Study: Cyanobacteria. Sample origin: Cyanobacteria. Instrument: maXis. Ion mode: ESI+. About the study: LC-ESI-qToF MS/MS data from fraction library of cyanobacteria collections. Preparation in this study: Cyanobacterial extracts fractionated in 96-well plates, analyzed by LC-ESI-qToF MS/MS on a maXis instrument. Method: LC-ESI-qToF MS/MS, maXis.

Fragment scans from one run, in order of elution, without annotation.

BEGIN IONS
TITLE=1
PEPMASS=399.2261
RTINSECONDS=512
87.9535 61
100.0774 52
107.9659 75
113.9739 59
115.0750 54
154.8069 100
156.1434 97
157.1433 59
173.0311 56
179.9447 54
193.1284 73
233.9816 63
243.0782 77
273.1524 86
283.1949 49
300.1537 55
301.1385 61
309.1913 68
319.2144 66
321.2372 51
329.1940 51
351.8428 56
358.8620 62
361.0331 56
364.3405 70
371.1620 59
380.3499 48
382.4111 56
383.2546 68
397.2602 83
397.3320 61
END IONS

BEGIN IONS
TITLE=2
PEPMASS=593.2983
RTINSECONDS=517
61.0595 31
202.0264 30
219.1256 34
243.9396 29
268.1221 32
295.0860 29
333.2251 35
337.0981 29
337.2735 30
377.3103 48
387.9182 39
398.0852 31
399.2057 32
412.3791 31
423.3059 31
432.1949 39
459.2108 44
460.2142 35
461.2345 45
461.2848 37
462.2556 40
463.0304 31
474.0671 34
489.2886 29
494.5546 46
506.2285 37
521.2526 31
525.2725 37
533.2518 100
534.2574 59
536.2693 34
537.7662 31
547.3527 33
554.8091 29
577.3040 31
591.3649 37
END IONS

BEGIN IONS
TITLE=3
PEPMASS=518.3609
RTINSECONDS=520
95.0844 24
151.1028 28
210.1287 27
230.1437 27
253.0850 28
302.1641 25
307.1663 23
313.2020 22
314.8419 28
325.1625 24
383.0890 27
423.0732 34
428.2838 27
480.4895 29
489.4918 29
515.3852 100
516.0909 29
516.1451 22
516.3350 25
516.4005 26
516.5069 29
END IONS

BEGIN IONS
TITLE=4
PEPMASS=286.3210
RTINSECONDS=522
97.9978 17
109.0979 14
113.1277 17
123.0303 19
152.9480 17
155.1513 17
156.1097 18
170.0648 22
170.1868 16
189.1635 21
190.1914 17
195.0054 18
208.1799 14
212.1064 22
219.2082 25
220.9355 18
244.2289 17
248.0631 16
250.1551 20
253.1924 15
265.1293 22
268.3012 19
276.9402 15
280.1621 18
284.2955 100
284.3348 31
END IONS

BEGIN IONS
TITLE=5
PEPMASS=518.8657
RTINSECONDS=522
133.9834 65
225.1350 69
226.9603 60
227.1792 64
231.1348 51
252.8790 58
277.1754 49
380.1844 56
382.8472 70
385.2458 47
431.3573 53
435.1103 64
449.8711 45
458.1529 55
465.3203 62
470.1538 70
494.9399 45
515.3799 40
516.3467 41
516.3978 100
516.7960 50
517.3164 81
END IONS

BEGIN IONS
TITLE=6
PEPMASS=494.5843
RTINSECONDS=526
110.0354 89
134.1079 62
134.1241 70
147.0787 70
193.0179 68
205.1075 63
210.1171 63
280.1722 100
287.1170 63
288.9325 57
295.1889 57
302.2223 97
303.2617 65
350.1540 71
350.3104 60
353.1845 62
366.1222 65
368.0822 57
373.2125 62
395.1210 59
397.4228 70
407.2227 73
428.2425 73
440.7329 62
451.8195 73
464.5266 81
472.2191 68
480.7860 63
492.2916 63
492.3579 59
492.5478 98
END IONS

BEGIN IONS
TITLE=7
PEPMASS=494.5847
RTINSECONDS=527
124.0546 59
135.0429 60
177.1128 77
179.1234 68
189.1855 56
211.0470 82
233.8752 71
242.2784 62
263.1337 66
265.1002 78
270.3102 53
309.2100 69
311.2607 66
313.0399 57
323.1951 54
353.2031 60
358.2442 53
387.2015 51
397.1212 51
398.3040 62
403.3522 59
407.1824 57
421.1716 53
429.2891 53
451.3161 100
453.3298 65
464.7582 60
466.5190 51
481.2661 56
END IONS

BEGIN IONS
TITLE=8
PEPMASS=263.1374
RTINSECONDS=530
125.1187 15
144.9599 16
145.0990 19
151.1174 17
162.9822 21
191.9852 13
203.1030 15
206.1577 15
208.2030 14
219.1405 15
227.0863 16
248.1824 14
261.0266 18
261.1325 100
END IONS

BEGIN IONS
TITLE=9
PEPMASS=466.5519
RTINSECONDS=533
135.0544 63
149.9526 27
203.1397 35
207.1010 36
216.1749 28
240.8844 27
242.1649 34
242.2911 100
257.2406 33
295.1852 30
298.0988 34
299.7918 30
311.9034 28
341.3171 33
376.8274 28
419.2453 25
424.1532 20
431.1837 30
432.3292 37
445.8741 30
461.0969 26
463.7717 28
464.2218 26
464.2834 36
END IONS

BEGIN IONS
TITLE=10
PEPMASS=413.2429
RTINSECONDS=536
121.0650 70
179.0545 78
184.0340 72
189.0462 73
195.1169 73
201.1594 85
235.1342 58
247.0490 60
260.1242 58
261.0784 70
303.1512 72
335.1832 62
335.2875 65
352.2879 77
353.1288 62
365.2346 65
367.0943 70
371.1575 100
371.2816 60
379.3086 75
410.4263 58
411.2855 75
411.3138 68
END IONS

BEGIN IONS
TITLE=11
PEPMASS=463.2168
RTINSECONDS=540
117.0714 66
195.1028 63
231.0988 70
239.0996 51
242.1652 62
242.2895 61
251.0753 69
267.2010 66
277.1458 72
306.1278 54
319.2361 76
321.2126 51
327.2317 100
333.1456 61
339.2212 56
340.2263 54
351.2909 92
351.3506 61
352.2838 52
360.2625 55
365.8482 56
383.2994 66
387.3153 54
394.2118 63
399.2103 55
430.0443 51
446.4715 61
460.1064 52
461.2940 51
461.3325 49
END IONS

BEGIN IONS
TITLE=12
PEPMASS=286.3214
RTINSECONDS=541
111.0774 11
121.0997 15
123.1186 11
129.0944 9
144.8927 11
169.1524 9
178.1630 8
182.1028 8
182.1619 11
214.2216 11
217.1474 10
220.9363 19
245.8799 8
248.2450 24
259.3122 9
267.2592 10
268.2687 14
268.2963 24
284.2948 100
END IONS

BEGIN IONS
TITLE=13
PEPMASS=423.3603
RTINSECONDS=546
154.9483 47
165.1618 68
218.9168 54
220.9444 40
226.9695 41
233.2002 51
245.1506 39
254.1309 38
279.1041 38
288.9203 100
295.1884 44
298.0888 38
317.1876 51
321.1306 44
337.2155 54
339.7750 44
357.1529 53
362.8737 43
383.3423 53
385.1758 43
410.0511 39
421.2402 41
421.2951 35
END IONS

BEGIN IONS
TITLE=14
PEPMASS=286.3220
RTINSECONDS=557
46.0406 48
109.1041 70
115.8920 38
120.0791 48
152.1049 47
163.9082 54
165.0159 46
188.1302 41
194.8692 39
220.1875 55
227.0861 39
255.2517 42
261.8953 39
264.1611 46
268.2935 65
277.1620 59
284.2927 100
284.3335 51
END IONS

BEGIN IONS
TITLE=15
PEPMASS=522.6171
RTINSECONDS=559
124.0478 68
158.9672 72
221.9925 59
252.8762 57
270.3147 100
271.3008 55
275.7292 48
291.1268 59
307.1449 68
315.8488 49
320.8550 59
327.2036 47
342.7229 68
359.7673 60
385.1714 48
393.0069 64
405.0844 48
408.7498 49
412.8116 52
424.3384 47
442.3007 59
443.5320 47
454.8317 47
459.4272 52
464.5173 55
465.5261 47
470.0328 47
479.2725 57
503.0039 59
508.4148 51
508.5718 55
520.3216 52
520.4442 59
520.5836 56
520.8165 55
END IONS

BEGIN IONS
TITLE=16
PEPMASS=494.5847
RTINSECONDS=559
101.0233 38
130.8596 37
143.1016 43
155.0868 58
175.1475 35
184.8822 37
204.8594 36
226.9440 50
242.2825 100
247.1454 43
261.1068 39
270.3124 28
280.1886 35
281.2690 35
288.9207 83
291.0555 47
292.6943 39
299.8399 45
340.3506 55
349.1674 36
362.8921 38
362.9224 47
363.0665 41
377.2600 37
380.8208 36
399.7865 35
425.3557 36
428.8723 48
430.1345 41
430.2831 46
447.2618 45
472.1061 45
475.4677 49
492.5486 59
END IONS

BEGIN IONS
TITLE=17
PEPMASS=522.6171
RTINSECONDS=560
123.1142 30
135.0475 31
169.1912 30
182.8933 34
184.8878 33
202.9468 47
210.1140 34
221.1394 41
226.9541 42
229.0005 34
252.8725 39
270.3134 100
271.3167 35
286.8336 36
317.1198 33
320.8710 54
327.2216 32
340.8098 36
348.1567 34
357.1335 30
372.1479 30
385.8904 34
387.0015 30
388.8517 39
389.8570 35
436.5103 63
438.1542 36
438.8419 32
455.2393 33
464.5562 33
480.4845 30
489.2490 30
501.7505 44
503.7809 32
519.3506 43
520.5878 54
END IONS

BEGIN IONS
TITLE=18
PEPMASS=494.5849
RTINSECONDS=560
111.1173 65
158.9622 44
159.1379 73
161.0972 47
170.0076 63
172.1108 46
173.0599 46
202.8731 65
226.0346 56
226.9417 57
236.1327 52
237.0725 63
242.2842 52
270.3155 49
272.1027 61
285.2381 53
288.9184 58
295.8044 57
351.7979 59
384.7145 75
398.8798 49
400.7063 46
427.1349 51
429.4125 49
475.3506 57
492.5495 100
END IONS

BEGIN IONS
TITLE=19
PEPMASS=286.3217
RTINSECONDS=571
103.9507 25
118.9629 36
139.9926 24
162.1395 44
214.1313 31
220.9314 46
221.7938 30
223.0642 26
243.1630 45
261.8983 32
269.1886 35
284.2305 31
284.2959 100
284.3206 52
END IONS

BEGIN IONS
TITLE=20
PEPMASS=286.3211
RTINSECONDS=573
90.0791 38
133.9858 34
146.0330 39
163.0254 38
169.1267 46
175.1030 44
220.9276 39
223.1091 42
239.0072 35
243.2316 43
268.2917 38
268.3025 36
283.8150 64
284.1638 35
284.2958 100
END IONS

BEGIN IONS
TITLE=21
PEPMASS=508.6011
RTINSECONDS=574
154.0896 73
157.1432 78
184.8957 75
221.1156 96
226.9454 82
235.1367 86
245.1844 75
249.1110 80
258.2748 80
270.2995 73
282.2812 96
284.2943 94
285.3019 78
306.1690 92
319.1431 96
326.8509 75
369.2318 71
371.1599 92
371.3228 92
372.1695 92
380.1880 75
424.1661 98
437.2298 71
439.0752 84
439.3130 75
440.1351 73
441.2882 75
446.6600 82
446.7820 71
449.8075 92
450.5211 75
451.7808 78
477.7312 82
479.8258 80
490.5263 73
505.3163 100
END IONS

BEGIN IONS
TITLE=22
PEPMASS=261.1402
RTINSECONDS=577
188.9773 36
191.0430 52
220.1549 38
228.0798 38
241.2675 39
245.2281 55
258.9982 49
259.1098 38
259.1172 37
259.1291 44
259.1491 66
259.2801 100
END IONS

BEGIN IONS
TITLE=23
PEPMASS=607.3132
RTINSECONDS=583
119.0847 18
136.1229 20
185.8905 24
200.9560 20
226.9514 17
237.1095 22
292.2080 24
311.1800 31
314.2807 20
332.9494 19
405.8343 19
420.2451 18
430.9196 17
433.2404 34
445.1939 20
459.2487 19
460.2272 39
461.2294 41
462.2455 34
473.9203 18
487.2704 18
493.2371 18
505.2567 17
505.3238 20
515.2679 18
528.1187 18
544.8605 17
547.2698 100
548.2762 62
550.2795 18
571.3667 24
576.3839 76
576.8837 31
577.3908 17
603.4349 20
605.4221 21
END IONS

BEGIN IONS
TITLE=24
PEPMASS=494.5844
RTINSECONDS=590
158.9697 47
195.1080 31
220.1046 30
226.9537 25
242.2831 100
243.2902 39
252.1987 38
267.8124 39
270.3082 30
279.9686 31
317.1586 36
318.8230 49
329.2370 31
330.2639 43
348.0376 37
358.7373 31
362.9274 33
382.2239 29
419.2168 30
429.1400 38
430.9105 35
433.0573 31
437.2462 35
453.3217 33
453.7737 28
456.2077 35
468.9113 31
492.5497 50
493.0108 34
END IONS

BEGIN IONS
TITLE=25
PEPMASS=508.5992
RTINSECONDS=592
137.8488 56
177.1127 61
210.1140 70
211.1943 54
226.9512 97
227.1401 54
256.2639 49
271.3155 54
276.1524 59
282.3181 52
284.3280 72
289.1234 58
301.1821 66
306.8974 100
325.3236 83
363.2600 54
373.2007 66
400.2444 52
426.1443 59
438.3585 58
448.2895 49
463.3603 61
464.2475 62
476.9445 52
486.1242 56
492.5474 51
499.3445 89
499.3907 69
505.3381 83
506.3361 73
506.3841 49
506.5511 66
END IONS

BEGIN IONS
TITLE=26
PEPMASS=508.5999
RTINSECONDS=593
97.0995 55
156.0797 52
158.9622 61
169.1161 62
184.8903 49
204.9847 63
222.1141 61
226.9471 100
227.9536 63
254.2954 58
256.2988 79
270.3133 56
284.2843 55
310.9409 52
336.3712 51
342.1871 65
371.1743 59
385.3510 55
391.0524 54
414.7953 56
420.8199 52
422.3891 63
425.1340 52
431.8573 65
441.3085 93
442.3676 52
453.6864 66
464.1658 63
467.3528 56
470.3132 73
492.5467 45
493.5636 52
501.0462 54
505.3253 96
506.3570 82
506.5609 46
END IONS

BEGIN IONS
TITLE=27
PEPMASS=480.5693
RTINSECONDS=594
157.0584 36
162.9388 35
181.0783 33
201.1616 31
206.8753 34
217.1033 41
241.3014 31
246.0015 27
251.0433 37
254.2829 34
256.2987 30
259.2896 41
263.7600 48
270.3189 38
273.2660 40
297.0823 30
323.1660 28
333.2358 32
369.0138 27
375.1176 34
381.1781 28
439.3004 38
441.2714 30
441.3334 100
442.3314 48
443.3488 23
455.2391 33
464.5254 34
477.2789 33
478.4949 30
478.7801 38
END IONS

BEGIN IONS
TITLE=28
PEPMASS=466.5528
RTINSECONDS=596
209.0135 63
211.1105 42
211.7906 45
214.2421 52
223.1060 42
226.9422 47
231.0713 63
239.1055 55
242.2813 51
257.1791 43
262.9786 43
265.9562 53
272.8091 42
301.1925 77
320.2962 54
329.2466 41
346.1285 75
349.8447 63
352.8066 42
375.8545 54
388.3379 63
400.8070 30
417.7963 72
419.3436 51
430.9193 61
431.7997 48
432.2961 42
433.3933 51
448.3303 54
463.2731 100
463.3175 45
463.4203 69
463.7803 59
464.4766 72
END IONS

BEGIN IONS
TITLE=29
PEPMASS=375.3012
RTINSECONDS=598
105.0718 95
135.0244 61
143.0898 77
152.0485 56
158.9638 76
173.0992 69
181.0918 68
183.0495 64
226.9423 100
226.9663 63
229.0910 66
235.1399 71
237.2258 69
242.9243 56
261.1101 61
270.7389 74
271.2139 85
293.9488 58
303.6879 76
313.8713 71
327.3514 56
329.9094 82
334.3124 77
334.9786 68
340.6814 68
341.2216 77
342.2296 71
359.7260 95
372.2287 87
373.1654 94
373.2331 48
END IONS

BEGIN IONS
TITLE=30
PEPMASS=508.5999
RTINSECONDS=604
158.9672 44
226.9481 56
233.1693 40
235.1336 42
240.9090 35
256.2619 63
256.2997 95
257.2682 41
257.3068 36
260.8913 42
270.3360 47
306.9086 37
334.4031 42
348.2531 37
367.7801 48
371.1572 38
374.8864 38
375.7423 44
416.7959 35
427.3322 35
438.8677 37
440.1518 36
440.8535 40
441.0583 44
442.8658 51
445.8444 34
463.0816 35
465.3309 58
465.5302 36
494.2668 54
504.1649 35
505.2852 45
506.2889 100
506.3277 69
506.5574 71
END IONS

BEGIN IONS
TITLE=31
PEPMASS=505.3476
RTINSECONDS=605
111.1214 48
184.8939 100
223.0939 41
226.9601 40
256.2605 42
257.2715 51
269.9566 49
270.3151 76
284.2961 58
309.1537 52
320.8680 49
322.8692 51
331.1755 50
371.1694 51
378.9007 51
388.8587 68
412.2011 40
439.2212 58
452.7034 43
457.8629 40
474.3269 41
483.7574 47
487.3973 40
502.3077 44
502.3746 51
END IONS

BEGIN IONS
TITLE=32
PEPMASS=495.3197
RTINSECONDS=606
51.0248 18
90.9747 18
153.0316 18
157.0680 22
158.9606 42
220.9411 19
226.9511 100
242.2790 41
270.2804 19
270.3118 24
285.1003 19
288.9271 19
294.9458 25
303.0118 23
325.2337 21
326.3545 24
335.9005 17
340.3616 22
342.6713 18
355.8784 20
362.9296 32
383.3026 18
413.3414 26
414.2787 21
422.6509 23
454.8316 22
459.2395 18
462.0971 19
475.3244 18
489.7905 17
492.5468 31
493.2211 22
493.5539 43
END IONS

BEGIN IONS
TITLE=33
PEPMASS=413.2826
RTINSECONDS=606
109.1062 34
133.0979 12
155.9157 13
171.0107 18
181.0435 15
213.1684 17
226.9631 12
241.1871 14
253.2429 12
254.1939 14
255.0450 15
259.7353 14
270.3066 13
275.2171 14
301.1377 45
327.2792 14
341.2617 13
355.9985 23
371.1579 9
372.1593 24
373.1582 14
391.1389 14
396.3240 13
406.8367 13
410.4710 100
411.3047 17
411.3573 24
411.4764 13
END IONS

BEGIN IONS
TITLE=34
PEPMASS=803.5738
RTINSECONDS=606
48.0016 3
171.0042 2
189.0106 3
190.0266 3
226.9504 8
242.9226 3
255.9675 2
265.9626 3
279.3231 3
286.9043 2
299.2027 2
301.1427 14
302.1418 4
336.8350 2
337.1067 3
362.9323 2
371.2116 3
397.1247 3
411.4655 2
413.2668 100
413.6773 2
413.7421 2
414.2711 21
414.4468 3
415.2669 4
430.9101 2
449.1240 2
466.4884 3
470.7190 2
480.5480 2
496.2909 2
530.7739 3
561.3771 2
662.7982 2
765.0377 2
784.6428 3
END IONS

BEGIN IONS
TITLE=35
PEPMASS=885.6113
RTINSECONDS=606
132.9602 4
158.9907 4
159.9650 3
226.9549 5
231.2043 4
269.0712 4
271.1318 4
277.8979 3
313.2931 5
319.1857 3
326.9444 3
338.1036 4
410.4756 10
412.3022 4
413.2652 33
414.2670 16
429.2350 3
431.2702 4
434.9025 4
440.6864 4
470.4125 3
471.2610 4
479.4554 4
488.8924 3
494.5661 17
495.2991 100
495.5771 11
495.9398 3
496.3016 41
496.5642 5
497.3119 6
536.3326 4
583.1332 3
670.5576 4
761.4363 4
841.7501 4
END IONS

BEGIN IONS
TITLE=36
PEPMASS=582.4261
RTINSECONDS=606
108.0816 53
226.9491 100
238.9084 48
243.9426 46
252.8725 51
253.8735 72
282.3246 63
299.0891 51
301.2165 63
320.8555 47
367.1697 49
371.2500 69
415.2737 52
441.3008 45
446.8853 83
455.5450 55
520.3805 46
520.5615 41
548.3588 65
567.4290 49
579.3475 49
579.9321 52
580.4642 53
580.6464 54
END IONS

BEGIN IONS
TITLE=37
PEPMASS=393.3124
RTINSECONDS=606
124.9983 6
144.9190 5
149.0233 100
149.1348 7
150.0268 12
158.9672 5
161.1325 5
167.0357 17
168.0369 7
226.9579 6
275.7754 6
279.1639 6
314.1638 5
326.1676 5
342.7597 6
END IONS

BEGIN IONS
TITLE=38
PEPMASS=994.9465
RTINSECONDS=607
92.8924 4
194.2417 4
226.9498 6
240.0603 4
249.0042 4
258.2748 3
276.1159 4
280.8919 3
417.2455 4
430.9066 4
442.8825 3
452.4664 4
456.3354 3
465.2598 4
473.4908 4
481.5363 4
482.5019 5
495.2987 4
496.3138 4
505.1844 4
518.3656 11
520.3805 4
522.3531 3
522.5945 100
523.3630 3
523.5998 33
523.6544 6
524.5913 5
524.7297 4
569.2604 4
637.3872 4
702.8726 3
719.8441 5
771.8676 4
918.6313 4
948.7936 3
END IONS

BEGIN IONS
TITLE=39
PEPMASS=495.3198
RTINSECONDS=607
158.9660 21
200.0005 20
220.9323 25
225.0931 16
226.9521 100
268.3047 22
270.3034 27
288.9881 18
294.9340 16
298.0953 24
310.1554 18
312.3220 24
326.3357 17
330.1587 17
340.0901 17
352.0966 22
360.3187 20
360.7230 17
362.7064 17
362.9269 40
373.7430 25
392.9044 26
415.2698 35
421.0038 20
430.9145 16
432.4366 18
450.2763 24
460.7079 18
470.1623 18
480.5151 24
492.4148 16
492.5442 69
492.8080 19
493.3250 16
493.5515 20
END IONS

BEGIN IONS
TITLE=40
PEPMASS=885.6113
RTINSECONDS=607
122.9266 5
136.1251 4
150.1061 5
226.9492 11
242.9304 4
251.0782 3
274.1189 3
296.3009 4
301.1337 4
302.1395 4
320.8699 4
355.3418 4
363.9317 3
408.3395 4
410.4669 9
411.4772 8
412.2215 3
412.3226 4
413.2647 38
414.2732 15
466.9400 4
481.4622 3
493.2278 3
493.5461 4
494.5634 24
495.3002 100
495.5695 11
496.3023 33
496.9830 5
497.3089 6
497.9062 4
499.3266 3
522.5894 4
524.8348 4
817.8220 4
822.6002 5
END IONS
